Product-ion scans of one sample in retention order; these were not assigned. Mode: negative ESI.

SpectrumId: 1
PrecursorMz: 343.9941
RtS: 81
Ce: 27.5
mz_values: [91.9734,103.9217,104.9293,158.9634,227.9843,245.9952,256.0156,274.0265,300.0048,343.9948]
intensity_values: [9,26,14,16,20,14,51,7,100,60]

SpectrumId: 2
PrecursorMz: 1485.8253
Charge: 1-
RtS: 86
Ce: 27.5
mz_values: [344.3861,437.6736,566.8318,713.9117,767.9831,1171.1854]
intensity_values: [93,70,78,77,77,100]

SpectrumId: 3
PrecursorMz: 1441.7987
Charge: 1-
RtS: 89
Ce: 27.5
mz_values: [117.9027,182.0760,212.0047,374.4156,567.2081,628.2714,703.7286,1112.2733]
intensity_values: [75,81,89,92,100,94,85,93]

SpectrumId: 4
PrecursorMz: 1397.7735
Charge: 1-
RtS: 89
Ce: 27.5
mz_values: [152.9528,181.1689,335.7016,364.7832,769.8660]
intensity_values: [100,84,94,90,95]

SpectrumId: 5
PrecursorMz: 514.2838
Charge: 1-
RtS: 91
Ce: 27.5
mz_values: [61.0416,91.9739,143.9986,265.9783,514.2844]
intensity_values: [1,2,1,1,100]

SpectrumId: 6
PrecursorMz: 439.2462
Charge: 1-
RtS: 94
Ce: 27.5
mz_values: [54.7996,61.1965,62.3222,67.1693,67.6789,91.9733,135.2807,219.6008,225.6258,276.5863]
intensity_values: [73,69,72,74,68,100,76,84,74,73]

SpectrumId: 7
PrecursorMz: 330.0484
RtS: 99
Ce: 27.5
mz_values: [91.9729,96.9936,105.0192,155.0156,156.0166,175.0216,232.0146,302.0387,310.0409,312.0230]
intensity_values: [33,41,28,54,26,29,73,100,90,56]

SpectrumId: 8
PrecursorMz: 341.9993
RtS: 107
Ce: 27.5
mz_values: [56.8981,66.9389,91.9737,254.0190,298.0118,318.2090,342.0005]
intensity_values: [25,25,52,45,100,30,69]

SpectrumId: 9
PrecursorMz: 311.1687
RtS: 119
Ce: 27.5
mz_values: [91.9745,124.9634,139.1143,171.1034,171.8342,293.2138,311.1690]
intensity_values: [1,1,1,2,1,5,100]

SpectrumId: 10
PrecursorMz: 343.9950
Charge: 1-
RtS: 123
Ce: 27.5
mz_values: [103.9216,104.9291,158.9636,212.0263,227.9844,245.9946,256.0154,274.0273,300.0050,343.9951]
intensity_values: [20,10,14,6,20,16,53,9,100,72]

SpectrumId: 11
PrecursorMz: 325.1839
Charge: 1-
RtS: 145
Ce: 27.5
mz_values: [60.9192,91.9757,95.9161,104.9231,135.0256,212.8910,237.9821,281.7007,325.1846]
intensity_values: [1,2,1,1,1,1,1,1,100]

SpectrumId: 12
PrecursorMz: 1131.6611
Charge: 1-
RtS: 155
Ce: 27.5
mz_values: [78.9593,224.0698,242.0800,259.2431,279.2325,303.2330,504.3096,528.2277,528.3098,552.3092]
intensity_values: [2,11,5,7,3,100,2,2,80,2]

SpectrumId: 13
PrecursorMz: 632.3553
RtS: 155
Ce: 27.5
mz_values: [89.0251,91.9727,91.9776,112.9875,224.0694,259.2441,303.2326,528.3104,572.5955]
intensity_values: [100,1,2,2,2,1,14,4,1]

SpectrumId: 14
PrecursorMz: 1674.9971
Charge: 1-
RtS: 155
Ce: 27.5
mz_values: [157.7176,202.2748,205.8417,224.0701,276.8493,303.2327,504.3097,528.3082,884.0592,1443.8151]
intensity_values: [3,4,4,10,7,73,5,100,7,7]

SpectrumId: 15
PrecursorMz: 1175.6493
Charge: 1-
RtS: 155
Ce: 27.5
mz_values: [89.0251,91.9732,91.9785,112.9872,169.9762,279.2333,303.2320,528.3143,890.4039,1099.2954]
intensity_values: [30,19,15,100,10,12,23,18,9,10]

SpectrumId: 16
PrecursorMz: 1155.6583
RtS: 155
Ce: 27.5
mz_values: [91.9769,224.0706,303.2338,327.2328,353.7858,504.1169,528.3110,552.3088,743.7108,882.7983]
intensity_values: [100,39,94,50,20,19,68,43,22,26]

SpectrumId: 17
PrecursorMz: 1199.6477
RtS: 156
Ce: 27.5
mz_values: [91.9750,112.9872,177.8941,233.0962,268.9042,299.1626,581.5405]
intensity_values: [100,87,16,15,17,17,18]

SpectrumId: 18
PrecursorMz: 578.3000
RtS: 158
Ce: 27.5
mz_values: [56.0366,59.0137,78.9591,91.9737,168.0441,224.0701,242.0801,279.2331,303.2335,504.3099]
intensity_values: [1,8,1,4,2,10,3,100,5,23]

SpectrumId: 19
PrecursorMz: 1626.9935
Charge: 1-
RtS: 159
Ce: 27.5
mz_values: [224.0697,242.0801,259.2427,279.2332,294.7845,303.2332,502.7524,504.3101,528.3100,983.1981]
intensity_values: [12,4,3,81,2,41,2,100,47,2]

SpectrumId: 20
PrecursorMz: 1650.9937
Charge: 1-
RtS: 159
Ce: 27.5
mz_values: [224.0704,260.7264,279.2325,303.2333,504.3094,528.3111,575.6359,638.3232,914.5667,1153.4268]
intensity_values: [8,5,48,83,52,100,6,7,7,7]

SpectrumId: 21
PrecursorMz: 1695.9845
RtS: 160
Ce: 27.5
mz_values: [123.5522,140.6268,144.3264,152.1101,263.4695,266.3550,279.2332,378.2470,570.5806,1271.0959]
intensity_values: [43,39,39,38,48,65,72,69,81,100]

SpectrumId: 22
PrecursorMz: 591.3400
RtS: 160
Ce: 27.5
mz_values: [91.9750,112.9268,115.9191,192.9740,303.2335,304.2359,304.2655,305.2426,306.2475,531.3198]
intensity_values: [69,11,11,11,32,100,12,77,94,39]

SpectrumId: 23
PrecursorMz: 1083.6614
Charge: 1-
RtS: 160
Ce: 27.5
mz_values: [91.9728,168.0434,224.0702,242.0798,279.2332,504.3100]
intensity_values: [1,1,10,3,100,85]

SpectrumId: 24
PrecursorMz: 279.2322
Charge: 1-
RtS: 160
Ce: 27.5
mz_values: [91.9730,279.2331]
intensity_values: [1,100]

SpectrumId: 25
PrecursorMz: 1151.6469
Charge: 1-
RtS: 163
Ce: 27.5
mz_values: [83.9228,89.0251,91.9750,112.9871,279.2334,504.3090,782.0249]
intensity_values: [4,7,22,100,17,18,5]

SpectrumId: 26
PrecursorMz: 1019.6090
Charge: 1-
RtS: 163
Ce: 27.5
mz_values: [91.9757,196.0395,214.0494,259.2431,279.2322,303.2329,374.8039,381.6922,476.2792,500.2774]
intensity_values: [16,18,6,7,32,100,5,5,11,33]

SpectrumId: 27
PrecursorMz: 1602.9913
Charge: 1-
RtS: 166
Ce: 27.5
mz_values: [279.2332,280.2356,504.3105,505.3135,587.3792,638.3806,1046.3015,1230.1647,1317.5963,1401.0699]
intensity_values: [83,20,100,33,8,9,7,7,8,9]

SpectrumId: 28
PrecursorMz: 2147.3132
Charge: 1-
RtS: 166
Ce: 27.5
mz_values: [172.7438,222.7202,238.8163,242.2519,279.2333,365.2667,454.2960,504.3100,961.4637]
intensity_values: [26,35,29,28,100,38,38,81,44]

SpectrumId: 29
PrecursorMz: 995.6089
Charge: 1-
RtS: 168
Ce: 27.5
mz_values: [91.9719,91.9771,175.1476,196.0408,279.2331,466.7874,476.2793,828.2566,829.1002,953.8245]
intensity_values: [12,19,7,7,100,8,38,7,7,8]

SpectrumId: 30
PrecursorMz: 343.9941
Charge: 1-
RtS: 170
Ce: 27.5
mz_values: [91.9779,103.9215,104.9004,158.9639,227.9842,245.9946,256.0161,300.0054,312.9963,343.9969]
intensity_values: [9,20,9,21,33,19,55,100,11,77]

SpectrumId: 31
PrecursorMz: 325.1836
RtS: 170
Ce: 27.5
mz_values: [59.6904,86.5327,91.9737,92.8258,95.4358,96.4282,106.1958,232.5342,269.3619,325.1844]
intensity_values: [5,5,6,5,5,5,5,5,5,100]

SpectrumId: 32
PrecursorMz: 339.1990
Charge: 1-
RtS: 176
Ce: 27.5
mz_values: [91.9772,183.0131,339.2002]
intensity_values: [1,2,100]

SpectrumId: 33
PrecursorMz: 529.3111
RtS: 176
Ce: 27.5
mz_values: [73.8812,78.9594,81.8806,91.9733,224.0700,296.2159,303.2331,304.2359,414.4812,488.4514]
intensity_values: [13,13,13,30,19,14,41,100,15,15]

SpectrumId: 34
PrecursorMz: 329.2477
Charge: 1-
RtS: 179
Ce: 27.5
mz_values: [61.0497,71.9693,79.0279,81.9405,91.9729,96.9936,175.0232,231.0134,281.8430,329.2484]
intensity_values: [25,29,28,30,48,48,37,56,38,100]

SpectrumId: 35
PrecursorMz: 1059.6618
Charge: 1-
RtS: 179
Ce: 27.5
mz_values: [91.9750,108.9654,136.8628,169.2008,254.2259,255.2327,279.2332,480.3112,504.3135,536.8589]
intensity_values: [98,16,18,15,20,100,49,34,54,18]

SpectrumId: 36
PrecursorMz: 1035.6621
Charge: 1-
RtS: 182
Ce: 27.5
mz_values: [91.9736,224.0698,242.0800,255.2332,480.3097]
intensity_values: [2,6,2,100,93]

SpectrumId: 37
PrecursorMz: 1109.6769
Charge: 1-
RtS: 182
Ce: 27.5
mz_values: [91.9729,91.9781,224.0701,242.0813,255.2339,285.2589,329.2493,480.3100,495.0085,554.3241]
intensity_values: [14,10,19,9,90,15,79,100,8,94]

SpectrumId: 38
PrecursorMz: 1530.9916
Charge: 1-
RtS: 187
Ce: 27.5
mz_values: [224.0700,242.0799,255.2335,480.3101,540.3327]
intensity_values: [6,2,73,100,2]

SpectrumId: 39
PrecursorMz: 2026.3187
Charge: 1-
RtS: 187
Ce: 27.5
mz_values: [224.0700,242.0801,255.2055,255.2333,480.3102,540.3292,1087.2593,1445.6382]
intensity_values: [4,1,1,49,100,3,1,1]

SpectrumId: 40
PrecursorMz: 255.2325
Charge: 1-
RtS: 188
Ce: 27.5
mz_values: [91.9753,255.2333]
intensity_values: [1,100]

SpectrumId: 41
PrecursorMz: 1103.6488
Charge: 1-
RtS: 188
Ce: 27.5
mz_values: [91.9744,112.9872,117.0624,255.2333,362.3281,480.3127,898.9978]
intensity_values: [16,100,3,16,3,18,3]

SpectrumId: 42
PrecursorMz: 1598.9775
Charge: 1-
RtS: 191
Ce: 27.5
mz_values: [112.9870,130.8774,136.6911,172.1718,190.5322,192.4923,206.7153,255.2334,480.3109,1578.6211]
intensity_values: [100,11,10,12,13,14,14,29,79,22]

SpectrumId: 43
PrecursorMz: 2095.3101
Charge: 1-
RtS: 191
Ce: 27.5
mz_values: [157.0254,224.0710,255.2335,399.3487,463.1119,480.3099,709.6805,1057.9580,1343.4202]
intensity_values: [8,9,38,11,11,100,12,12,16]

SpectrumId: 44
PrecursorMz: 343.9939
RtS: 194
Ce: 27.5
mz_values: [91.9738,227.9853,256.0156,300.0056,343.9970]
intensity_values: [36,31,55,100,73]

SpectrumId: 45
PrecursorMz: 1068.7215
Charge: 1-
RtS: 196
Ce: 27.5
mz_values: [91.9770,192.7820,224.0701,255.2332,288.2929,445.2025,480.3099,513.3681,644.4085,677.8354]
intensity_values: [20,8,13,76,95,8,100,98,9,9]

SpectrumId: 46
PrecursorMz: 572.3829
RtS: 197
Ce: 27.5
mz_values: [91.9721,91.9786,196.7661,224.0701,287.2532,287.2864,287.3196,311.1772,353.3875,512.3628]
intensity_values: [8,8,2,11,3,100,2,2,2,30]

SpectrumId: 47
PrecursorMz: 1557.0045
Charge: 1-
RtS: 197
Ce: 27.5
mz_values: [255.2333,281.2495,373.8889,423.4526,480.3102,506.3271,838.1373,908.7968,1121.8236,1506.5038]
intensity_values: [38,38,21,19,100,33,20,24,24,27]

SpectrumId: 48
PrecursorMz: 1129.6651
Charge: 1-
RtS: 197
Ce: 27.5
mz_values: [112.9873,127.8256,187.8824,369.9284,400.8292,480.3112,506.3233,731.6906]
intensity_values: [100,8,9,12,9,12,10,10]

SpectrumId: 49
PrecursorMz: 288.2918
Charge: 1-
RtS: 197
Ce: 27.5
mz_values: [87.9868,91.9773,246.9892,288.2925]
intensity_values: [3,4,4,100]

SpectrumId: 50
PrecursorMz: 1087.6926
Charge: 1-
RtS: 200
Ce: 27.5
mz_values: [91.9723,91.9785,208.1965,224.0703,242.0804,267.1509,281.2487,506.3253,1000.8481]
intensity_values: [3,3,1,8,3,1,97,100,1]

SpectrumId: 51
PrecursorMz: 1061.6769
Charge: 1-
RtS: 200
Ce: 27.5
mz_values: [91.9763,200.1525,224.0700,225.1775,255.2335,281.2486,480.3100,506.3253,647.7085,700.6218]
intensity_values: [13,5,15,5,82,96,88,100,5,5]

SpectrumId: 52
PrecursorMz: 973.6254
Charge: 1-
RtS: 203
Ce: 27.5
mz_values: [68.0859,91.9741,245.8789,245.9401,255.2336,281.2489,349.6820,452.2815,621.2864]
intensity_values: [16,90,16,17,43,100,16,19,20]

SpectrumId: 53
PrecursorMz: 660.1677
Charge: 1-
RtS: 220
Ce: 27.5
mz_values: [66.9100,91.9724,91.9784,446.8310,511.1606,526.1824,540.1591,570.1707,602.0651,602.1628]
intensity_values: [6,8,8,4,21,27,6,41,6,100]

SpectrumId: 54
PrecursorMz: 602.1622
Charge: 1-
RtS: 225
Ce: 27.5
mz_values: [61.9834,91.9724,91.9773,126.1695,324.1705,602.1662]
intensity_values: [43,56,100,44,51,71]

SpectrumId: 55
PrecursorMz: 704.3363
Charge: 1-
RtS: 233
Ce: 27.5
mz_values: [80.9839,84.0897,91.9740,112.9872,173.0520,183.9638,219.1881,236.2340,266.0672,603.9121]
intensity_values: [37,35,99,100,37,51,42,41,40,39]

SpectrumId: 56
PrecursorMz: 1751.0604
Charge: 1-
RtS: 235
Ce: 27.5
mz_values: [273.6624,287.3341,339.0994,411.9933,433.0458,508.3420,575.7689,792.8011,1196.6207,1613.9819]
intensity_values: [53,55,49,57,54,100,59,69,63,76]

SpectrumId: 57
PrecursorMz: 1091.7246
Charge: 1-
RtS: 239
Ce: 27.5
mz_values: [91.9707,91.9770,224.0698,242.0802,283.2644,508.3412]
intensity_values: [1,4,8,2,98,100]

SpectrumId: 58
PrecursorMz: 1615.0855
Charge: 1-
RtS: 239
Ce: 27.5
mz_values: [224.0700,242.0803,283.2645,508.3412,568.3639]
intensity_values: [5,1,68,100,1]

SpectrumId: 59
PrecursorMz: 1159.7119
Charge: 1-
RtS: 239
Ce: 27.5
mz_values: [91.9729,91.9793,112.9871,151.0495,152.8853,283.2640,508.3401]
intensity_values: [11,6,100,2,2,17,18]

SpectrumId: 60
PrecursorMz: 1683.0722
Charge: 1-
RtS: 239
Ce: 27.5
mz_values: [176.7309,210.7995,283.2642,421.7270,470.0020,508.3409,686.6365,739.7211,925.0679,1037.4983]
intensity_values: [10,10,61,11,13,100,13,15,14,15]

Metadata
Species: Mus musculus
Acquired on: Thermo Q Exactive Orbitrap
This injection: medium: high-fat diet; material: blood plasma; treatment: vehicle; diet: HFD
Title: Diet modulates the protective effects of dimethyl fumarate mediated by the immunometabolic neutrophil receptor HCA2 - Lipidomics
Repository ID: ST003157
